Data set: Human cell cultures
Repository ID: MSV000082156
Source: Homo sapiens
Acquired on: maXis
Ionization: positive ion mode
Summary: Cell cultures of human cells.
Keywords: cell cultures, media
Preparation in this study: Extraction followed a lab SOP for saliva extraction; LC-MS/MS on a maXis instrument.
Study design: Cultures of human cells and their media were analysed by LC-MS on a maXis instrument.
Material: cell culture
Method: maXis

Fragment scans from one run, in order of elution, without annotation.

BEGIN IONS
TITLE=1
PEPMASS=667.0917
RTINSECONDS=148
622.0341 100
623.0301 15
275.1543 13
646.4946 11
331.9450 11
233.0713 10
247.9307 9
505.0389 9
517.1368 9
559.0179 8
358.8277 7
520.7744 6
561.9157 4
376.4397 3
END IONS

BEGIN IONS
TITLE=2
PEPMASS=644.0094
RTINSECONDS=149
644.0121 100
625.7250 11
361.1463 10
631.6343 9
463.0793 9
399.7584 9
432.7878 9
197.0517 7
419.0111 7
364.9503 6
301.0863 6
401.0087 5
580.0887 5
570.9558 4
542.7635 3
412.9981 3
END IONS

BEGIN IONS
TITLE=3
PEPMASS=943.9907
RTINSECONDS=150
944.0007 100
673.8937 13
621.8176 12
299.1940 11
922.9814 11
422.8760 9
810.6467 9
221.0947 9
283.1212 8
293.0164 7
870.9252 7
462.0037 7
504.7402 7
729.9393 7
885.8430 6
908.9836 6
719.6462 6
553.8140 6
509.7223 5
361.1581 5
912.8514 4
755.6895 3
END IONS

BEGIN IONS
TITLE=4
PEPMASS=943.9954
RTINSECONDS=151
943.9977 100
466.9785 12
278.8782 12
508.7909 11
558.0601 11
908.5321 10
489.7777 10
877.7865 10
843.5142 9
623.0372 9
694.0380 8
899.6647 8
630.0001 7
684.7628 7
175.0380 7
367.7076 6
644.0054 6
444.0701 5
622.0218 5
697.8856 5
512.7825 5
624.7847 4
END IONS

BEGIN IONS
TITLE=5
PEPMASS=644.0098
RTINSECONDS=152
644.0111 100
558.0472 17
281.8668 14
457.7245 12
350.9961 10
521.9362 9
602.0145 8
570.0159 8
501.8087 7
408.9284 7
477.9397 6
627.9211 5
562.0742 5
637.6630 3
640.5570 1
END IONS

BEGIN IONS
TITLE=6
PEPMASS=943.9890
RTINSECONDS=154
587.7953 100
458.0033 90
647.3274 70
842.8553 70
323.1590 67
642.0382 63
721.9592 61
432.8714 59
604.7259 56
714.7013 55
927.7479 54
828.9490 53
732.0782 43
466.6581 41
482.9476 41
540.0593 28
341.2619 23
846.7312 17
645.8026 15
END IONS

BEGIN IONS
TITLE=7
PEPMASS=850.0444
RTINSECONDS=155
807.9901 100
850.0464 94
359.9430 32
564.0095 28
718.7862 27
299.9323 25
809.0070 24
500.9885 23
228.9129 22
327.1580 22
675.9839 22
175.9842 22
451.9444 22
804.0145 22
631.5089 21
233.0707 21
432.9508 19
409.8105 18
695.7701 17
233.9698 17
388.8385 16
564.9496 16
644.0120 16
383.0384 15
581.1160 15
808.9706 15
227.9336 14
543.9600 14
809.0425 14
655.9907 13
749.9484 12
599.9916 12
695.9655 9
461.9854 4
607.8118 3
END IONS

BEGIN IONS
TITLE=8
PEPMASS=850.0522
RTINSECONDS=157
807.9994 100
850.0491 32
808.9788 19
285.9896 17
351.9555 17
475.0230 15
588.9200 15
373.7762 14
185.0746 14
309.0022 13
227.9370 12
358.9876 12
286.0222 12
308.0042 12
363.9741 12
670.0220 11
555.1628 11
827.9012 11
623.0340 10
677.7625 10
718.9322 10
585.9055 9
691.9073 9
540.6234 9
577.7303 9
156.0198 8
768.8795 8
655.9616 8
610.9481 7
543.9684 7
307.0020 7
583.9601 7
693.9854 7
810.0239 6
706.9522 6
705.9762 6
END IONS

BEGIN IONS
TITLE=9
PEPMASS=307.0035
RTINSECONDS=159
195.1449 100
283.0130 66
305.2454 54
273.1228 52
202.1095 50
262.9875 48
305.1398 43
282.0342 35
END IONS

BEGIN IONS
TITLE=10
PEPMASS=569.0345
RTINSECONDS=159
285.0216 100
156.0152 32
281.1431 24
466.9944 23
108.0475 21
322.9554 21
287.0135 18
342.9741 15
306.9987 14
287.0371 13
323.9736 10
285.2476 9
327.9616 8
177.9670 4
END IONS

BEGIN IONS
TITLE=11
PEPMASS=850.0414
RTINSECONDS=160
808.0020 100
850.0377 53
237.1229 23
583.9943 21
808.1851 17
792.9886 16
661.5026 16
627.0973 15
543.9564 15
809.0077 14
534.9965 13
770.3918 12
227.9329 12
523.9623 11
523.2488 11
732.0433 11
769.8153 11
433.9497 11
482.9800 11
657.0029 10
676.0248 10
566.9731 9
736.8055 9
809.9822 8
760.2055 8
408.7466 8
503.9418 8
624.9938 7
675.9846 7
458.6823 6
537.0084 6
842.6727 6
723.8624 5
568.3522 4
326.0898 3
437.9406 3
END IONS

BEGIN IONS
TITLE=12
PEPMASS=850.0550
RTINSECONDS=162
807.9986 100
850.0469 39
809.0211 22
640.8165 18
231.0722 15
299.9239 14
229.1173 14
543.9628 13
731.7624 13
256.9685 12
640.8604 12
433.9294 11
173.9966 11
455.9924 10
530.0786 9
347.1248 8
643.9972 8
544.9798 7
627.6113 7
637.3257 6
524.0452 6
611.8216 6
585.8066 5
837.6396 5
675.9794 4
583.9584 4
635.9520 4
431.9434 3
END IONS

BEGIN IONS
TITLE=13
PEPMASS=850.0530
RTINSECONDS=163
808.0073 100
850.0422 34
675.9918 28
543.9562 17
640.9748 14
258.9632 14
738.6445 14
305.0011 13
592.0546 12
246.9138 11
622.0597 11
299.9348 11
771.7906 11
297.1691 11
411.9339 10
583.9601 10
645.0087 10
717.0341 10
624.0422 9
348.9774 9
349.0920 8
544.9667 7
812.9573 7
676.9833 7
536.8897 6
644.0036 6
472.9455 6
475.0031 6
808.9861 5
357.1320 2
END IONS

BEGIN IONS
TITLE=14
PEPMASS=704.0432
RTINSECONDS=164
644.0166 100
645.9900 20
326.1703 20
359.0672 17
418.9279 17
641.9581 14
646.8055 14
414.9680 13
360.7775 12
465.1145 11
633.3723 10
645.8123 8
390.0617 6
371.8690 5
END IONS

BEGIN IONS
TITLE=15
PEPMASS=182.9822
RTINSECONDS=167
159.9650 100
141.9619 56
173.0718 46
177.9822 44
160.0535 35
161.9630 34
89.9435 22
160.9683 7
125.1055 6
END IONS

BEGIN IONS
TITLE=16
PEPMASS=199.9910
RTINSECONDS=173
176.9702 100
128.9523 42
163.1120 31
131.9488 22
123.1196 22
165.0851 21
153.9585 20
158.9651 20
160.9563 18
154.9599 18
146.9564 17
117.9325 11
END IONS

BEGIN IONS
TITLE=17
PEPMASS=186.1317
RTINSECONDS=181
186.1320 100
163.9657 61
116.9504 56
163.1196 39
181.9491 36
127.0789 32
161.9743 31
115.9626 25
179.9888 25
116.9723 23
167.1058 22
167.1511 20
139.9931 13
124.9379 7
END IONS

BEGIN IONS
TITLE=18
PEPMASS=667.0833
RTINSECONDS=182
622.0320 100
623.0267 31
332.9348 17
365.9172 17
545.7708 15
177.1190 15
622.1548 15
309.0326 15
289.9501 14
540.0487 13
572.1117 12
493.9787 10
569.7416 10
265.8341 9
504.9797 9
643.1349 9
528.9524 9
522.5012 5
END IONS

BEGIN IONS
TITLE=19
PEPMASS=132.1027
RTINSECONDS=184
86.0978 100
132.1035 72
END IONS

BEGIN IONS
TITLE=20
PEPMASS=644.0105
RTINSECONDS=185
644.0170 100
549.8825 12
619.9370 12
342.9151 10
229.0335 9
456.2108 9
579.9688 8
357.1590 8
464.7909 8
135.0812 8
564.6985 8
329.8933 7
606.1489 7
373.1654 7
457.0768 7
557.9058 7
301.2082 6
507.8848 5
563.8428 5
413.3233 4
END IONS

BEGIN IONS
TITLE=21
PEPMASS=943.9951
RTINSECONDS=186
943.9958 100
694.8121 15
394.9927 12
942.1539 12
796.5933 10
413.1183 10
589.9819 10
884.3566 10
408.2207 9
763.6011 8
711.7208 8
863.7300 7
662.6998 7
623.0308 6
708.4218 6
590.9167 4
701.0411 4
END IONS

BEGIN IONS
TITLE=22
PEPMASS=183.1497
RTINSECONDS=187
183.1473 100
141.9570 86
156.1387 74
159.9651 34
157.1367 34
88.9340 30
113.9666 25
161.0883 20
147.0887 19
98.0900 17
97.9605 14
165.0799 13
140.9590 11
167.0049 4
97.0689 3
END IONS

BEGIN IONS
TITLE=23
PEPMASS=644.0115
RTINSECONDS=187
644.0048 100
528.9882 14
455.0929 10
532.9898 8
342.0885 7
441.0974 7
331.1704 7
292.8054 7
558.1545 7
559.0373 7
566.9027 6
505.2572 5
328.9728 4
366.9749 3
END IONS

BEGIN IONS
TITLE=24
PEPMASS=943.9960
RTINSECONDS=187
943.9870 100
807.4673 23
456.7343 18
451.7568 17
483.8206 15
395.0767 15
375.7915 12
433.0893 11
892.5330 11
591.0422 11
873.3739 10
326.1738 10
491.8031 8
677.0289 7
626.9196 7
720.5175 5
280.1572 4
694.3547 4
772.9374 4
825.8885 4
926.7393 4
859.4739 2
END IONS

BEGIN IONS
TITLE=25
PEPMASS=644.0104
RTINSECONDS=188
282.1399 100
545.0046 92
533.9786 86
324.1370 77
385.0522 61
587.2170 61
429.0501 60
544.0133 49
309.9514 47
638.7082 43
460.7422 36
561.4677 18
END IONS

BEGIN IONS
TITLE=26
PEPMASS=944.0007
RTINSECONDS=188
344.1746 100
292.9805 91
234.0902 85
808.0327 84
321.1191 77
220.1160 70
731.7205 70
942.0671 65
617.0444 59
700.2382 59
784.7037 59
838.4595 59
465.7775 57
715.3549 57
644.0111 55
742.9954 53
488.7483 51
886.9429 50
740.6596 48
673.6017 41
643.0258 33
775.0613 33
795.6627 20
END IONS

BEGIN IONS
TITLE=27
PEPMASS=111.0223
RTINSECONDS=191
98.5129 100
99.5129 83
99.5300 77
89.5054 46
109.5135 43
108.5167 40
88.0218 36
100.0136 33
100.5584 29
91.2808 24
99.2706 5
END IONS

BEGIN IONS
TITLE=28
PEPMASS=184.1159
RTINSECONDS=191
184.1179 100
161.0996 56
143.0900 50
132.9713 47
159.9678 40
156.1407 35
161.9689 34
113.9651 34
179.9806 28
165.1073 25
141.9612 24
162.1014 22
165.0552 20
125.0964 17
97.9680 15
END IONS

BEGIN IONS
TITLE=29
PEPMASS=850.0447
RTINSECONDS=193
807.9844 100
850.0377 61
563.9700 34
804.4585 24
609.3350 23
297.1286 23
534.2835 23
676.0024 23
808.9760 21
417.8654 20
220.9666 20
319.9310 19
269.0227 19
408.8191 16
787.8923 16
329.9879 15
548.9990 15
351.1703 15
548.8397 14
847.8813 14
420.7825 13
453.8405 13
806.8430 12
704.7753 11
644.9949 11
705.2027 11
635.9805 11
564.9460 10
160.9118 9
622.0538 8
809.7714 7
363.9850 5
END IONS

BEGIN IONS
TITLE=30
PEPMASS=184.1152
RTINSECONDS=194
161.1002 100
184.1155 72
159.9700 52
97.9723 48
181.1231 39
125.0302 39
165.0859 38
156.1404 37
100.0745 37
131.9777 36
140.9964 36
113.0576 35
151.1015 34
168.0638 33
179.9831 32
173.0793 30
113.9599 27
114.9460 26
162.1026 26
141.9596 26
180.1121 24
163.1189 21
143.9568 19
161.9672 15
148.9566 13
125.9860 9
179.1051 4
END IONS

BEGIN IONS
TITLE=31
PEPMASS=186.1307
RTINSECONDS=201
163.1166 100
125.1003 38
181.1318 37
121.1009 33
132.9714 30
127.0933 28
169.0897 27
163.9465 27
181.9713 25
181.9484 25
101.9651 24
117.9629 24
163.0949 24
180.1077 23
168.0009 23
123.1187 22
142.0892 22
181.0157 21
155.9696 20
186.1280 20
134.9622 20
179.9860 19
161.9636 14
164.1247 13
END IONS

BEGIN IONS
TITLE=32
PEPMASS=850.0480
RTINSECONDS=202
807.9982 100
850.0565 46
543.9699 22
225.1285 18
637.5854 17
226.1132 14
304.9268 14
420.0971 14
596.1010 13
317.0034 13
229.1613 13
565.0037 13
366.1725 12
644.0008 12
452.9352 12
809.0148 12
388.9908 11
806.9173 11
380.9267 11
622.0412 11
493.9602 11
786.4342 11
205.0836 11
625.3674 10
776.2379 10
639.8027 10
680.8385 9
573.4570 9
664.5095 8
675.9832 8
790.0222 8
645.0439 7
707.5942 7
274.0830 4
END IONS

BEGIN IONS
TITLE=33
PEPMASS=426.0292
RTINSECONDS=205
156.0109 100
426.0354 74
311.0158 56
329.0275 38
146.0795 18
138.8421 16
313.0148 15
182.0951 15
409.4659 14
423.2100 13
298.1814 11
292.9271 11
424.2909 10
263.0517 10
220.1056 9
313.0990 3
313.8869 3
168.1301 3
314.8579 2
END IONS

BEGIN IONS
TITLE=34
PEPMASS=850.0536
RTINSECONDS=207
808.0089 100
850.0547 93
808.9913 54
320.1741 24
258.1134 20
292.1107 20
639.9299 19
412.9116 19
561.2274 18
326.1749 18
568.1793 18
605.8489 16
713.9318 15
612.8814 15
319.7932 15
675.9841 14
717.9771 14
559.8494 14
655.7186 14
537.2961 13
642.4077 13
355.7666 13
753.8420 12
475.6999 12
810.0090 12
510.8093 11
658.8047 11
245.9286 11
471.9530 11
489.8010 11
684.8984 11
643.9858 10
286.8811 10
544.8690 10
681.2495 9
634.8862 9
END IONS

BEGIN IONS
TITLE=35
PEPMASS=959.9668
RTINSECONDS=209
959.9624 100
491.8054 37
940.6710 32
475.5139 30
583.0241 29
391.9918 24
649.0414 23
832.8098 23
532.7271 22
317.8472 20
922.0136 19
476.2163 14
660.7636 13
795.6206 13
530.8740 11
476.4283 10
530.0880 5
END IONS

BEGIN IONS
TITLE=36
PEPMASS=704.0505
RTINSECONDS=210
644.0026 100
415.8527 32
308.1956 29
221.1077 22
645.0432 20
565.8825 20
437.0362 19
413.9424 18
200.0605 18
595.9423 16
697.8535 15
359.1787 14
680.6105 14
572.7590 13
325.8730 12
662.8651 12
505.0270 11
547.9227 10
638.3212 8
372.1418 8
636.4344 6
590.0141 5
372.2403 4
END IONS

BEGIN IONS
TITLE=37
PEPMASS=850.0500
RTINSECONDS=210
808.0031 100
843.3489 18
809.0042 18
847.0864 17
850.0523 16
564.9577 15
749.8356 15
675.9590 14
818.3677 14
364.9900 13
274.0937 12
563.9706 12
389.0002 12
809.0541 12
384.2086 11
619.8052 11
301.9268 10
601.8660 10
688.2134 10
703.8417 10
403.9504 9
587.8556 9
719.2446 9
836.6870 9
572.0545 9
778.7981 9
500.9946 9
82.0245 9
221.0855 9
695.9330 9
354.8110 9
479.2974 8
629.2363 8
644.8660 7
307.7949 7
463.4958 7
END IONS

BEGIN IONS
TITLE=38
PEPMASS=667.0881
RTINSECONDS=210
622.0315 100
623.0219 27
587.1125 21
292.9629 18
285.0996 18
529.0032 18
632.6779 14
210.9725 13
261.9290 13
448.2788 13
512.8424 13
501.8289 12
559.3755 12
625.2972 7
346.9256 5
233.9046 4
557.9949 3
END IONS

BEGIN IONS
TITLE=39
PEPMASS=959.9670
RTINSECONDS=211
959.9785 100
323.1751 33
433.7168 31
718.3146 31
204.0866 29
463.9368 28
806.4092 26
599.9653 23
957.9811 22
791.4046 21
957.8481 21
591.8224 21
651.6552 19
494.8144 18
535.7334 18
622.0061 17
645.8722 17
270.0493 17
581.8288 17
713.9428 17
380.9616 16
788.7361 13
738.3928 12
858.1695 12
958.0345 10
775.1251 9
214.1247 6
288.1392 5
END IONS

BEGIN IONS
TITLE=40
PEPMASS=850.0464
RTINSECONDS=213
807.9993 100
850.0428 53
808.9933 32
543.9764 27
194.9341 18
293.9366 16
197.0629 15
248.9502 14
583.9665 14
236.9702 13
620.8749 13
474.7280 12
552.0329 12
635.9597 12
362.8957 12
470.7738 11
622.0264 11
564.9443 11
435.2914 11
644.0075 10
368.9743 10
405.6783 10
451.9583 10
606.6934 10
394.6880 9
656.9731 9
687.8798 8
324.2037 8
614.9235 7
647.7258 7
807.0247 7
430.1556 7
811.4998 6
628.5821 6
816.4377 6
474.2215 5
END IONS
